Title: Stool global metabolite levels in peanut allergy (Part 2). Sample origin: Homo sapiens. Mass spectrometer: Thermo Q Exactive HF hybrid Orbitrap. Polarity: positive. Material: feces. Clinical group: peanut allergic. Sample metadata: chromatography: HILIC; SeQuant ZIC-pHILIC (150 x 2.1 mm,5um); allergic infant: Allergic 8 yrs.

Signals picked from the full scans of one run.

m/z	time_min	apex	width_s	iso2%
257.151	8.67	1.2e5	14	-
125.097	8.67	1.2e5	9	-
236.149	8.67	1.2e5	23	-
211.095	8.69	4.9e5	14	-
282.169	8.69	4.4e5	21	-
216.135	8.69	3.7e5	18	-
205.119	8.69	2.4e5	19	-
198.088	8.69	2.3e5	11	-
244.109	8.69	1.9e5	17	-
237.101	8.69	1.8e5	7	-
263.138	8.69	1.7e5	23	-
341.173	8.69	1.6e5	20	-
341.169	8.69	1.6e5	27	-
237.106	8.69	1.5e5	12	-
236.151	8.69	1.5e5	13	-
218.139	8.69	1.5e5	19	-
175.023	8.69	1.3e5	20	-
162.150	8.69	1.3e5	17	-
282.171	8.72	5.7e5	19	-
270.146	8.72	3.8e5	16	-
202.144	8.72	2.8e5	13	-
139.051	8.72	2.5e5	13	-
234.078	8.72	2.0e5	32	-
228.124	8.72	1.9e5	23	-
245.076	8.72	1.7e5	19	-
326.177	8.72	1.6e5	15	-
128.071	8.72	1.4e5	16	-
287.071	8.72	1.4e5	14	-
266.140	8.74	5.6e5	18	-
223.101	8.74	4.9e5	24	-
176.092	8.74	4.5e5	26	-
386.227	8.74	3.2e5	19	-
386.231	8.74	3.2e5	16	-
210.077	8.74	3.1e5	21	-
213.095	8.74	3.1e5	13	-
216.134	8.74	2.9e5	19	-
174.077	8.74	2.7e5	29	-
228.123	8.74	2.6e5	20	-
148.061	8.74	1.8e5	22	-
204.604	8.74	1.7e5	18	-
214.107	8.74	1.7e5	22	-
263.141	8.74	1.6e5	19	-
298.130	8.74	1.2e5	22	-
266.138	8.76	4.4e5	19	-
210.076	8.76	3.1e5	18	-
312.162	8.76	2.7e5	16	-
194.103	8.76	2.6e5	12	-
255.135	8.76	2.3e5	19	-
175.072	8.76	2.0e5	19	-
237.099	8.76	1.9e5	7	-
100.040	8.76	1.6e5	12	-
245.078	8.76	1.4e5	13	-
172.134	8.76	1.3e5	16	-
185.064	8.78	1.6e5	20	-
335.158	8.78	1.5e5	15	-
284.168	8.81	6.3e5	16	-
238.108	8.81	3.6e5	19	-
201.088	8.81	3.5e5	15	-
122.024	8.81	2.0e5	13	-
297.089	8.81	2.0e5	16	-
198.087	8.81	1.6e5	21	-
285.143	8.81	1.5e5	21	-
228.099	8.81	1.4e5	15	-
214.108	8.81	1.3e5	11	-
234.098	8.83	7.1e5	13	-
217.119	8.83	4.5e5	19	-
216.087	8.83	4.1e5	18	-
321.157	8.83	3.9e5	15	-
321.154	8.83	3.9e5	13	-
246.134	8.83	3.9e5	16	-
255.133	8.83	2.9e5	19	-
118.050	8.83	2.2e5	9	-
276.157	8.83	2.2e5	6	-
297.092	8.83	2.2e5	15	-
192.087	8.83	2.1e5	32	-
252.124	8.83	2.0e5	22	-
194.103	8.83	1.9e5	10	-
227.139	8.83	1.7e5	19	-
250.110	8.83	1.6e5	18	-
227.140	8.83	1.6e5	25	-
171.149	8.83	1.5e5	35	-
256.080	8.83	1.5e5	20	-
337.211	8.83	1.4e5	13	-
213.124	8.83	1.4e5	32	-
274.139	8.83	1.4e5	22	-
217.068	8.83	1.3e5	23	-
90.056	8.83	1.2e5	19	-
238.091	8.83	1.2e5	21	-
96.045	8.83	1.2e5	28	-
349.178	8.86	4.3e5	25	-
135.102	8.86	3.3e5	14	-
258.098	8.86	3.1e5	15	-
215.103	8.86	2.4e5	37	-
253.119	8.86	2.3e5	39	-
240.085	8.86	2.1e5	27	-
265.609	8.86	2.0e5	10	-
100.040	8.86	1.8e5	8	-
406.241	8.86	1.8e5	17	-
240.088	8.86	1.8e5	19	-
285.146	8.86	1.7e5	24	-
